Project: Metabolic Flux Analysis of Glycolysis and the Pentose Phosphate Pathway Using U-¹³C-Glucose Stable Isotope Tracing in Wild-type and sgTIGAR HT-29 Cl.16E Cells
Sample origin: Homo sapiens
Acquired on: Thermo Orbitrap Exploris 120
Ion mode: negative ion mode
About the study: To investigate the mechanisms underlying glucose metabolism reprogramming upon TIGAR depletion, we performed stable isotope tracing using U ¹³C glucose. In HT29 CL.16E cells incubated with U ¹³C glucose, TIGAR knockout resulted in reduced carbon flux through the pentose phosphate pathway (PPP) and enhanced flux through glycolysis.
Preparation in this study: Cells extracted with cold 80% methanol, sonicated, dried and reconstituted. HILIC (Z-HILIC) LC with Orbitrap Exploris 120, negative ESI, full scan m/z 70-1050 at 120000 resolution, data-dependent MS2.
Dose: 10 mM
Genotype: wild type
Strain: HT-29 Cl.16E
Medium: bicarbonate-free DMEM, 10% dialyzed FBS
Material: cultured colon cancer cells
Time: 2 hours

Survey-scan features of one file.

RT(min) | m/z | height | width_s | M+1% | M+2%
2.35 | 114.056 | 3.3e5 | 5 | - | -
2.35 | 89.024 | 2.7e5 | 20 | - | -
2.35 | 611.176 | 2.3e5 | 5 | - | -
2.35 | 293.175 | 1.9e5 | 6 | - | -
2.35 | 545.147 | 1.7e5 | 5 | - | -
2.35 | 112.052 | 4.2e5 | 8 | - | -
2.35 | 376.097 | 3.8e5 | 8 | - | -
2.35 | 168.989 | 3.8e5 | 10 | - | -
2.37 | 354.102 | 1.7e5 | 7 | 15 | -
2.38 | 85.004 | 3.3e5 | 2 | - | -
2.38 | 458.100 | 2.7e5 | 8 | - | -
2.38 | 120.032 | 1.9e5 | 16 | - | -
2.38 | 201.026 | 1.3e6 | 1 | - | -
2.38 | 116.929 | 3.8e5 | 2 | - | -
2.39 | 178.051 | 2.1e5 | 4 | - | -
2.40 | 387.026 | 1.9e5 | 6 | - | -
2.40 | 143.991 | 4.0e5 | 3 | - | -
2.40 | 305.023 | 3.0e5 | 6 | 9 | -
2.40 | 223.020 | 2.0e5 | 6 | - | -
2.41 | 116.929 | 3.2e5 | 2 | - | -
2.41 | 128.035 | 2.0e5 | 2 | - | -
2.42 | 119.947 | 2.5e5 | 12 | - | -
2.42 | 203.023 | 1.8e5 | 3 | - | -
2.43 | 85.004 | 4.9e5 | 3 | - | -
2.44 | 128.035 | 1.9e5 | 1 | - | -
2.45 | 214.016 | 9.4e5 | 6 | 8 | 5
2.45 | 318.001 | 1.8e5 | 5 | 8 | -
2.46 | 287.014 | 1.1e6 | 6 | 9 | 11
2.46 | 216.990 | 1.8e6 | 6 | 5 | -
2.47 | 116.929 | 3.1e5 | 2 | - | -
2.48 | 215.065 | 4.5e5 | 1 | - | -
2.48 | 89.024 | 2.1e5 | 7 | - | -
2.49 | 189.971 | 3.8e5 | 7 | - | -
2.49 | 166.018 | 7.0e5 | 4 | 9 | 7
2.49 | 85.004 | 4.2e5 | 5 | - | -
2.49 | 133.016 | 2.8e5 | 4 | - | -
2.49 | 201.088 | 1.8e5 | 2 | - | -
2.50 | 285.089 | 1.7e6 | 4 | 11 | 5
2.50 | 203.083 | 1.3e6 | 1 | - | -
2.50 | 215.065 | 7.0e5 | 1 | 8 | -
2.50 | 168.025 | 3.3e5 | 5 | - | -
2.50 | 367.092 | 1.8e5 | 4 | - | -
2.50 | 128.035 | 2.7e5 | 9 | - | -
2.50 | 449.095 | 1.8e5 | 4 | - | -
2.51 | 188.046 | 3.1e5 | 5 | - | -
2.51 | 112.052 | 4.5e5 | 15 | - | -
2.51 | 288.077 | 2.8e5 | 6 | 13 | -
2.51 | 134.008 | 2.4e5 | 6 | - | -
2.51 | 299.138 | 2.2e5 | 4 | - | -
2.51 | 312.038 | 1.9e5 | 3 | - | -
2.52 | 202.079 | 6.9e5 | 6 | - | -
2.52 | 272.099 | 3.6e5 | 6 | - | -
2.52 | 310.113 | 2.6e5 | 3 | - | -
2.52 | 447.170 | 2.5e5 | 5 | - | -
2.52 | 157.037 | 8.4e5 | 3 | - | -
2.52 | 365.167 | 3.9e5 | 4 | 17 | -
2.53 | 89.024 | 3.2e5 | 4 | - | -
2.53 | 378.121 | 1.7e5 | 3 | - | -
2.53 | 116.929 | 5.5e5 | 4 | - | -
2.53 | 343.172 | 2.2e5 | 4 | 19 | 23
2.53 | 74.025 | 1.7e5 | 14 | - | -
2.54 | 358.084 | 4.2e5 | 4 | - | -
2.54 | 213.094 | 2.7e5 | 6 | - | -
2.54 | 293.176 | 1.8e5 | 6 | 24 | -
2.54 | 356.159 | 8.4e5 | 4 | 19 | -
2.54 | 111.020 | 4.0e5 | 5 | - | -
2.54 | 119.947 | 3.1e5 | 13 | - | -
2.54 | 438.163 | 2.1e5 | 4 | 28 | -
2.54 | 288.060 | 6.7e5 | 4 | 16 | -
2.54 | 159.093 | 4.1e5 | 4 | 18 | -
2.55 | 116.051 | 4.1e5 | 4 | 16 | -
2.55 | 285.086 | 7.9e5 | 4 | 18 | -
2.55 | 130.089 | 6.7e5 | 1 | - | -
2.55 | 429.154 | 4.4e5 | 3 | 24 | -
2.56 | 261.041 | 4.0e5 | 4 | - | -
2.56 | 225.065 | 6.6e5 | 4 | 12 | -
2.56 | 134.895 | 2.8e5 | 10 | - | -
2.56 | 143.046 | 2.7e5 | 1 | - | -
2.56 | 160.936 | 1.9e5 | 7 | - | -
2.56 | 158.939 | 1.8e5 | 41 | - | -
2.57 | 307.068 | 4.2e5 | 4 | 18 | -
2.58 | 145.053 | 5.7e5 | 1 | - | -
2.58 | 125.036 | 2.0e5 | 1 | - | -
2.59 | 145.053 | 1.6e6 | 1 | 18 | -
2.59 | 143.991 | 3.0e5 | 3 | - | -
2.61 | 116.929 | 5.8e5 | 8 | - | -
2.61 | 127.042 | 2.2e5 | 2 | - | -
2.61 | 147.060 | 1.8e5 | 1 | - | -
2.61 | 131.091 | 6.5e5 | 5 | - | -
2.62 | 125.036 | 6.5e5 | 2 | - | -
2.62 | 144.050 | 6.2e5 | 2 | - | -
2.62 | 115.051 | 9.4e5 | 2 | - | -
2.63 | 320.098 | 1.9e5 | 4 | 24 | -
2.63 | 85.004 | 4.2e5 | 9 | - | -
2.63 | 299.084 | 2.9e5 | 5 | - | -
2.63 | 125.036 | 7.7e5 | 1 | - | -
2.63 | 315.081 | 4.5e5 | 4 | 13 | -
2.63 | 236.088 | 3.1e5 | 5 | - | -
2.63 | 300.087 | 2.1e5 | 5 | - | -
2.64 | 84.009 | 3.3e5 | 3 | - | -
